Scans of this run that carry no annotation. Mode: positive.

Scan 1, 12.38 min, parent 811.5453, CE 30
{"Mz": [86.0964,162.9561,184.0731,185.0766,752.4716],
 "rel": [4.8,6.3,100.0,9.3,4.3]}

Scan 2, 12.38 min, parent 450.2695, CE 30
{"Mz": [51.3628,54.3411,55.1902,79.4351,82.6755,86.2114,105.6933,174.3469,191.8692,228.3841],
 "rel": [96.3,86.1,95.8,87.0,96.1,99.8,85.1,100.0,88.5,92.7]}

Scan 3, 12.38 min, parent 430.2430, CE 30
{"Mz": [54.0952,64.5234,69.4618,88.1121,312.9988],
 "rel": [78.3,79.1,70.4,100.0,74.8]}

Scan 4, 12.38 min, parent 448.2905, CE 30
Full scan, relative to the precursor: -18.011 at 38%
{"Mz": [50.5562,53.8900,56.1033,67.8532,88.1120,121.7950,142.6224,169.3193,171.3714,392.4312,437.6483],
 "rel": [43.2,46.1,45.7,39.1,100.0,35.3,43.4,35.5,41.6,40.3,38.6]}

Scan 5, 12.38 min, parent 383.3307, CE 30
{"Mz": [62.0398,65.9370,106.9683,123.0803,229.0353,383.3310],
 "rel": [23.6,26.1,24.2,26.9,26.2,100.0]}

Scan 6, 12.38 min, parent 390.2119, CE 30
{"Mz": [71.0853,109.0639,149.0234,199.9005,208.1060,316.1330,346.0906],
 "rel": [20.8,12.5,100.0,12.1,13.3,15.6,13.2]}

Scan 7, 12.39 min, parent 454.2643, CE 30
{"Mz": [97.8115,399.1055],
 "rel": [99.0,100.0]}

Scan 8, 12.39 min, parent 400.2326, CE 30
{"Mz": [88.1119,169.0603,195.1349,347.8107],
 "rel": [100.0,87.1,79.6,80.8]}

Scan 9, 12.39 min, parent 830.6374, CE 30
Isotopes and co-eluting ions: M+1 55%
{"Mz": [184.0733,772.5844],
 "rel": [100.0,8.2]}

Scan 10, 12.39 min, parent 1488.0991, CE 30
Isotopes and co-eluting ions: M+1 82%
{"Mz": [184.0732,772.5882],
 "rel": [100.0,13.3]}

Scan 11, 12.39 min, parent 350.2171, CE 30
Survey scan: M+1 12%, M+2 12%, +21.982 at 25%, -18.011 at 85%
{"Mz": [61.8335,62.7888,64.6526,69.9970,92.3933,104.3376,149.7998,336.7773],
 "rel": [81.4,82.3,77.1,100.0,85.8,91.9,79.9,86.8]}

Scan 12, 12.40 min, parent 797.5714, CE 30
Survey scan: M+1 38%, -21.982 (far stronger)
{"Mz": [86.0962,146.9816,184.0731,614.5103,738.4979],
 "rel": [7.3,11.7,100.0,5.1,4.3]}

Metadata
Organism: Caenorhabditis elegans
Mass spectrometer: Thermo Orbitrap ID-X Tribrid
Method: positive mode lipidomics, C18
Medium: NGM plates with OP50, 51 mM NaCl
Time: day 1 adult
Material: whole worms (day 1 adults)
Genotype: osm-8(dr170) mutant
Sample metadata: sample source: C.Elegans tissue
Title: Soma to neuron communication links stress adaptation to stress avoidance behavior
